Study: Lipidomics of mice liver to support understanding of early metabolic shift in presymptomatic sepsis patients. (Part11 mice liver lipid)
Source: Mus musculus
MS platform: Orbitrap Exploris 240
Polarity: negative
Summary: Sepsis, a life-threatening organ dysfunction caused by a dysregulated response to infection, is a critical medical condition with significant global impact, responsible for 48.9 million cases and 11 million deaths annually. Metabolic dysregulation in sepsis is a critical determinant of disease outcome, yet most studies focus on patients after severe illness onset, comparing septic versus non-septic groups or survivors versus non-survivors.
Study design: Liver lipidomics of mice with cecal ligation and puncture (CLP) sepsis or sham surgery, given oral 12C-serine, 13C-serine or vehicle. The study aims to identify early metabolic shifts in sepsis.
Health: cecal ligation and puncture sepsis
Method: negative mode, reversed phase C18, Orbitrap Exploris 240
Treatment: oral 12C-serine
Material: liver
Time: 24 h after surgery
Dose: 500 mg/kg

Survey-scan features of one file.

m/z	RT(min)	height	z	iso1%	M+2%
910.523	7.32	2.2e5	-	-	-
201.071	7.32	2.1e5	-	-	-
912.437	7.32	1.3e5	-	-	-
960.539	7.32	1.1e5	-	-	-
914.458	7.32	8.7e4	-	-	-
942.541	7.32	7.2e4	-	-	-
947.492	7.32	5.6e4	-	-	-
1025.509	7.33	1.9e5	-	-	-
819.535	7.33	1.5e5	-	-	-
882.450	7.33	1.3e5	1	44	-
978.509	7.33	1.3e5	-	-	-
822.466	7.33	1.3e5	1	65	-
449.312	7.33	1.1e5	-	-	-
291.200	7.33	9.8e4	-	-	-
847.479	7.34	2.1e5	-	-	-
976.433	7.34	7.7e4	-	-	-
888.451	7.34	5.3e4	-	-	-
911.568	7.35	2.1e5	1	76	-
940.540	7.35	2.0e5	-	-	-
907.433	7.35	1.9e5	-	-	-
1022.423	7.35	1.8e5	-	-	-
910.439	7.35	1.5e5	1	84	-
1031.533	7.35	1.1e5	1	75	-
953.437	7.35	1.0e5	-	-	-
967.480	7.35	9.9e4	1	69	-
1085.474	7.35	8.8e4	-	-	-
944.476	7.35	7.6e4	1	84	-
976.489	7.35	7.2e4	-	-	-
843.550	7.36	2.7e5	-	-	-
820.466	7.36	2.5e5	1	53	-
746.513	7.36	1.7e5	-	-	-
1092.492	7.36	1.5e5	1	48	-
1086.475	7.36	1.4e5	1	53	-
1028.440	7.36	1.2e5	1	67	-
1090.410	7.36	1.1e5	-	-	-
966.469	7.36	1.0e5	-	-	-
1014.479	7.36	9.2e4	-	-	-
265.148	7.36	6.4e4	-	-	-
835.532	7.36	6.3e4	-	-	-
1024.436	7.36	6.0e4	-	-	-
884.518	7.37	1.8e5	-	-	-
1070.498	7.37	7.9e4	-	-	-
257.955	7.37	7.6e4	-	-	-
493.359	7.37	6.7e4	-	-	-
728.513	7.37	5.7e4	-	-	-
1030.522	7.37	5.6e4	-	-	-
946.491	7.38	1.0e5	-	-	-
208.977	7.38	9.4e4	-	-	-
222.028	7.38	8.7e4	-	-	-
1154.463	7.38	7.2e4	-	-	-
720.497	7.38	6.2e4	-	-	-
952.424	7.38	5.9e4	-	-	-
712.496	7.38	5.3e4	-	-	-
228.960	7.39	1.9e5	-	-	-
221.842	7.39	1.4e5	-	-	-
512.166	7.39	1.3e5	-	-	-
845.549	7.39	7.2e4	-	-	-
348.984	7.39	5.1e4	-	-	-
608.330	7.39	5.0e4	-	-	-
341.049	7.40	2.6e5	1	12	-
215.869	7.40	1.6e5	-	-	-
288.936	7.40	1.2e5	-	-	-
254.956	7.40	9.6e4	-	-	-
248.960	7.40	8.4e4	-	-	-
1056.532	7.40	7.7e4	-	-	-
440.889	7.40	7.2e4	-	-	-
495.243	7.40	7.0e4	-	-	-
261.892	7.40	6.9e4	-	-	-
1066.496	7.40	6.6e4	-	-	-
1004.523	7.40	6.2e4	-	-	-
313.054	7.40	5.5e4	-	-	-
904.539	7.41	1.8e5	1	41	-
242.943	7.41	1.8e5	-	-	-
271.007	7.41	1.4e5	-	-	-
207.837	7.41	1.2e5	-	-	-
989.551	7.41	1.1e5	-	-	-
869.565	7.41	9.6e4	-	-	-
972.502	7.41	8.9e4	1	71	-
239.903	7.41	8.6e4	-	-	-
372.901	7.41	7.0e4	-	-	-
294.885	7.41	5.5e4	-	-	-
318.023	7.41	5.4e4	-	-	-
225.002	7.41	5.0e4	-	-	-
281.950	7.41	4.9e4	-	-	-
219.845	7.42	2.8e5	-	-	-
1050.521	7.42	2.2e5	1	53	-
239.949	7.42	2.0e5	-	-	-
252.996	7.42	1.9e5	-	-	-
225.897	7.42	1.7e5	-	-	-
204.974	7.42	1.3e5	-	-	-
229.874	7.42	1.3e5	-	-	-
502.137	7.42	1.2e5	-	-	-
205.840	7.42	1.1e5	-	-	-
711.497	7.42	1.0e5	-	-	-
1048.440	7.42	1.0e5	-	-	-
229.920	7.42	8.5e4	-	-	-
217.866	7.42	8.3e4	-	-	-
271.921	7.42	8.3e4	-	-	-
504.135	7.42	7.4e4	-	-	-
308.908	7.42	7.3e4	-	-	-
1112.491	7.42	6.8e4	-	-	-
231.918	7.42	6.7e4	-	-	-
970.492	7.42	6.0e4	-	-	-
979.519	7.42	5.9e4	-	-	-
231.871	7.42	5.5e4	-	-	-
212.911	7.42	5.5e4	-	-	-
313.968	7.42	5.2e4	-	-	-
842.546	7.44	2.5e5	-	-	-
844.549	7.44	1.4e5	-	-	-
306.937	7.44	1.3e5	-	-	-
848.483	7.44	1.1e5	-	-	-
1054.455	7.44	9.8e4	-	-	-
1118.506	7.44	8.9e4	1	60	-
362.875	7.44	6.9e4	-	-	-
936.456	7.44	6.3e4	-	-	-
347.020	7.44	6.3e4	-	-	-
258.952	7.44	6.2e4	-	-	-
260.932	7.44	6.0e4	-	-	-
434.871	7.44	5.4e4	-	-	-
983.537	7.45	2.3e5	1	58	-
988.547	7.45	2.0e5	-	-	-
886.492	7.45	1.4e5	-	-	-
902.504	7.45	1.3e5	-	-	-
815.505	7.45	1.2e5	-	-	-
992.484	7.45	8.8e4	-	-	-
966.555	7.45	7.8e4	-	-	-
1116.426	7.45	7.5e4	-	-	-
222.985	7.45	6.9e4	-	-	-
912.529	7.45	5.7e4	-	-	-
310.931	7.45	5.2e4	-	-	-
925.502	7.46	1.3e5	1	66	-
833.512	7.46	1.2e5	-	-	-
895.485	7.46	1.0e5	-	-	-
597.484	7.46	7.8e4	-	-	-
963.475	7.46	5.7e4	-	-	-
929.538	7.47	2.0e5	1	52	-
570.465	7.47	1.8e5	1	39	-
788.619	7.47	1.2e5	-	-	-
872.487	7.47	1.1e5	1	79	76
940.472	7.47	6.2e4	-	-	-
991.503	7.48	1.2e5	-	-	-
990.481	7.48	1.1e5	-	-	-
1002.507	7.49	1.4e5	-	-	-
923.500	7.50	1.3e5	-	-	-
1016.477	7.50	9.4e4	-	-	-
950.492	7.51	2.4e5	1	63	-
938.475	7.52	9.7e4	-	-	-
201.071	7.55	2.6e5	-	-	-
803.641	7.55	2.5e5	-	-	-
873.556	7.55	1.3e5	-	-	-
223.028	7.56	1.6e5	-	-	-
200.637	7.56	1.0e5	-	-	-
200.644	7.57	2.5e5	-	-	-
918.542	7.57	1.4e5	-	-	-
870.492	7.58	1.2e5	-	-	-
837.546	7.58	1.1e5	-	-	-
200.888	7.58	9.9e4	-	-	-
203.074	7.59	2.5e5	-	-	-
200.894	7.59	1.3e5	-	-	-
743.542	7.60	2.2e5	-	-	-
879.595	7.60	1.2e5	-	-	-
227.496	7.60	1.1e5	-	-	-
249.978	7.61	2.8e5	-	-	-
1007.536	7.61	2.7e5	1	40	-
836.545	7.61	1.9e5	-	-	-
993.485	7.61	1.8e5	1	70	-
952.490	7.61	1.6e5	-	-	-
989.494	7.61	1.5e5	-	-	-
686.484	7.62	7.6e4	-	-	-
958.482	7.62	7.2e4	-	-	-
1061.475	7.63	9.6e4	-	-	-
795.533	7.64	2.6e5	-	-	-
936.538	7.64	2.2e5	1	45	-
953.489	7.64	6.4e4	-	-	-
922.495	7.65	2.5e5	-	-	-
949.506	7.65	1.3e5	-	-	-
565.281	7.65	1.0e5	-	-	-
876.574	7.65	8.4e4	-	-	-
535.289	7.65	7.5e4	-	-	-
871.605	7.65	6.6e4	-	-	-
851.563	7.65	6.2e4	-	-	-
954.510	7.66	1.8e5	1	62	-
990.483	7.66	1.4e5	1	63	53
984.527	7.66	1.3e5	-	-	-
445.238	7.66	1.0e5	-	-	-
507.293	7.66	9.3e4	-	-	-
1062.477	7.68	2.4e5	1	60	19
1006.523	7.68	1.7e5	-	-	-
1016.484	7.68	1.3e5	1	94	79
938.473	7.68	1.2e5	1	55	-
928.506	7.68	1.1e5	1	58	-
1006.459	7.68	9.3e4	1	58	46
1020.480	7.68	6.3e4	-	-	-
1068.493	7.69	2.8e5	1	48	25
887.529	7.69	2.7e5	1	55	-
204.974	7.69	1.9e5	-	-	-
944.491	7.69	8.4e4	1	54	-
1136.482	7.69	8.0e4	1	69	-
1085.476	7.69	7.6e4	-	-	-
212.947	7.69	7.0e4	-	-	-
